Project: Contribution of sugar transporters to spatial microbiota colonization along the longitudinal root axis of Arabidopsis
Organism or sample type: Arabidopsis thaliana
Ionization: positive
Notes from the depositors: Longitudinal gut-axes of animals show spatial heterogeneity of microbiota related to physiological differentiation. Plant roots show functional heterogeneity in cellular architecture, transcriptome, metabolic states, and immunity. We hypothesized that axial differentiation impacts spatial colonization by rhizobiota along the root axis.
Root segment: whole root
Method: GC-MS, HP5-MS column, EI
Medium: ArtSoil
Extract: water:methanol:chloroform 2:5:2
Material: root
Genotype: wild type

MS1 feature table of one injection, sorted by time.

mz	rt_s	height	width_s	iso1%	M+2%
113.028	868	5.3e3	2	-	-
271.086	868	5.1e3	2	-	-
151.044	868	4.7e3	2	16	-
155.048	868	4.2e3	1	-	-
376.161	868	3.9e3	1	-	-
291.129	868	3.9e3	2	-	-
71.026	868	3.6e3	1	-	-
118.039	868	3.6e3	2	-	-
144.057	868	3.6e3	2	-	-
207.035	868	3.6e3	10	-	-
174.071	868	3.3e4	1	-	-
172.088	868	3.2e4	1	-	-
190.092	868	2.9e4	2	-	-
132.036	868	2.8e4	2	-	-
202.089	868	2.5e4	1	-	-
99.038	868	2.5e4	2	-	-
260.116	868	2.4e4	1	-	-
116.051	868	2.2e4	1	-	-
315.125	868	2.2e4	2	-	-
246.108	868	2.2e4	2	-	-
72.039	868	1.8e4	2	-	-
101.050	868	1.5e4	1	-	-
242.089	868	1.4e4	2	-	-
288.137	868	1.3e4	2	-	-
203.091	868	1.3e4	2	-	-
374.164	868	1.3e4	2	-	-
257.103	868	1.3e4	2	-	-
329.142	868	1.2e4	2	-	-
102.041	868	1.1e4	2	-	-
71.990	868	1.1e4	2	-	-
200.069	868	1.1e4	2	-	-
115.066	868	1.1e4	2	-	-
231.102	868	1.1e4	1	-	-
215.096	868	1.0e4	2	-	-
86.041	868	1.0e4	2	-	-
175.065	868	9.4e3	1	-	-
314.120	868	8.9e3	2	-	-
302.152	868	8.8e3	2	-	-
285.098	868	8.2e3	2	-	-
150.053	868	8.1e3	2	-	-
272.105	868	7.6e3	1	-	-
115.005	868	6.8e3	2	-	-
303.133	868	6.7e3	2	-	-
216.091	868	6.2e3	1	-	-
228.069	868	6.1e3	1	-	-
84.028	868	6.0e3	2	-	-
134.044	868	5.7e3	2	-	-
86.006	868	5.4e3	2	-	-
289.138	868	5.4e3	2	-	-
69.975	868	5.1e3	2	-	-
198.058	868	5.1e3	1	-	-
214.086	868	5.0e3	2	-	-
340.123	868	5.0e3	1	-	-
141.049	868	5.0e3	1	-	-
186.092	868	4.5e3	2	-	-
213.084	868	4.3e3	2	-	-
241.088	868	3.8e3	1	-	-
91.056	868	3.7e3	2	-	-
70.020	868	3.6e3	2	-	-
148.174	868	3.5e3	2	-	-
155.052	868	3.5e3	2	-	-
273.113	868	3.5e3	1	-	-
160.068	868	3.4e3	2	-	-
144.054	868	3.4e3	2	-	-
314.121	868	7.6e3	2	-	-
199.071	868	7.2e3	2	-	-
127.030	868	5.1e3	10	-	-
198.061	868	4.5e3	2	-	-
286.112	868	3.8e3	2	-	-
341.127	868	3.6e3	2	-	-
307.158	869	3.4e4	2	27	14
103.057	869	2.3e4	3	-	-
277.147	869	8.9e3	2	-	-
364.180	869	8.1e3	2	-	-
403.198	871	2.0e4	2	38	21
503.221	871	2.0e4	2	51	28
299.242	872	5.2e3	2	23	9
303.121	873	5.0e3	2	-	-
229.108	873	1.2e4	2	-	-
482.185	873	1.0e4	2	43	28
230.112	873	5.6e3	2	-	-
129.072	873	3.1e4	2	-	-
236.073	873	1.3e4	1	22	13
435.188	873	3.9e3	2	45	21
317.143	873	3.8e3	2	-	-
201.113	873	3.7e3	1	-	-
69.069	873	3.6e3	3	-	-
289.078	873	3.6e3	1	-	-
206.100	873	1.4e4	3	-	-
73.124	873	1.2e4	1	-	-
231.094	873	8.6e3	2	-	-
203.093	873	5.7e3	2	-	-
243.116	873	4.6e3	1	-	-
169.069	873	4.5e3	3	-	-
130.070	873	4.5e3	2	-	-
345.140	873	3.6e3	2	-	-
379.212	874	9.5e3	2	35	12
295.119	874	2.4e4	2	29	12
178.081	874	5.3e3	2	21	-
369.146	874	3.4e3	2	37	-
318.151	877	1.7e4	2	-	-
432.200	877	5.8e3	2	-	-
265.112	877	4.2e3	2	-	-
433.204	877	3.7e3	2	-	-
306.146	877	8.8e3	2	-	-
151.041	877	4.6e3	2	-	-
134.046	877	3.9e3	3	-	-
291.129	877	2.4e4	2	32	18
191.091	877	2.4e4	2	17	-
105.073	877	2.4e4	2	10	-
305.144	877	2.4e4	2	-	-
130.072	877	2.2e4	2	-	-
277.148	877	1.6e4	2	-	-
274.130	877	1.4e4	2	31	23
221.086	877	1.4e4	2	22	14
216.093	877	1.2e4	2	-	-
143.053	877	1.0e4	2	-	-
100.057	877	1.0e4	2	-	-
374.166	877	9.8e3	2	35	-
163.069	877	9.5e3	2	-	-
233.125	877	9.5e3	2	-	-
150.054	877	8.7e3	2	-	-
232.116	877	8.6e3	2	-	-
343.149	877	7.2e3	2	-	-
114.038	877	7.0e3	2	-	-
300.146	877	6.8e3	2	-	-
269.127	877	6.6e3	2	-	-
365.184	877	6.1e3	2	-	-
101.042	877	5.7e3	2	-	-
234.109	877	5.3e3	2	-	-
344.153	877	5.3e3	2	-	-
151.044	877	4.7e3	2	-	-
466.228	877	4.5e3	2	-	-
175.060	877	4.4e3	2	22	-
186.093	877	4.4e3	2	-	-
145.061	877	4.2e3	2	-	-
91.054	877	3.7e3	2	-	-
259.118	877	3.6e3	3	-	-
256.119	877	3.5e3	2	-	-
247.115	877	3.5e3	3	-	-
133.054	878	2.7e4	2	-	-
131.039	878	2.1e4	2	18	-
133.014	878	2.0e4	2	-	-
201.107	878	1.8e4	2	-	-
307.156	878	1.5e4	2	31	15
83.050	878	1.4e4	2	-	-
364.180	878	1.3e4	2	-	-
244.119	878	8.5e3	2	-	-
262.130	878	8.2e3	2	-	-
376.178	878	6.7e3	2	37	-
207.035	878	5.6e3	3	-	-
172.096	878	5.5e3	2	-	-
203.097	878	5.3e3	2	-	-
210.096	878	5.2e3	2	-	-
278.147	878	5.2e3	2	-	-
246.109	878	5.2e3	2	-	-
72.040	878	4.8e3	2	-	-
323.155	878	4.6e3	2	26	-
245.114	878	4.5e3	2	-	-
202.107	878	4.5e3	2	-	-
134.051	878	4.5e3	2	-	-
464.217	878	4.4e3	2	43	-
142.067	878	3.8e3	2	-	-
215.090	878	3.7e3	2	-	-
148.173	878	3.5e3	2	-	-
173.085	878	3.4e3	2	-	-
422.241	878	4.7e3	2	40	24
80.047	878	4.1e3	9	-	-
227.102	879	4.4e3	2	-	-
131.084	880	3.5e3	2	-	-
244.092	880	5.0e3	2	-	-
317.227	880	4.5e3	2	-	-
230.119	880	3.4e3	2	-	-
156.121	881	1.4e4	2	-	-
174.114	881	1.2e4	2	-	-
189.089	882	9.1e3	2	-	-
273.115	882	7.7e3	2	27	-
206.107	882	5.3e3	3	-	-
303.122	882	1.0e4	2	26	-
133.016	882	4.6e3	3	-	-
362.170	883	3.5e3	2	-	-
110.022	883	2.0e4	2	-	-
218.111	883	1.5e4	1	-	-
361.169	883	8.1e3	1	-	-
129.070	883	5.6e3	2	-	-
450.213	883	5.4e3	2	39	22
219.105	883	4.6e3	2	-	-
169.069	883	3.8e3	2	-	-
467.216	883	3.4e3	2	42	-
117.037	885	3.5e4	2	9	5
299.242	885	1.9e4	2	26	-
129.038	885	1.4e4	2	-	-
324.158	886	6.0e3	1	28	14
105.071	886	3.4e3	2	-	-
130.071	886	3.9e3	3	-	-
157.069	887	2.6e4	2	15	8
129.072	887	2.0e4	2	-	-
160.080	887	2.0e4	2	-	-
103.057	887	1.4e4	2	11	-
229.109	887	8.8e3	2	-	-
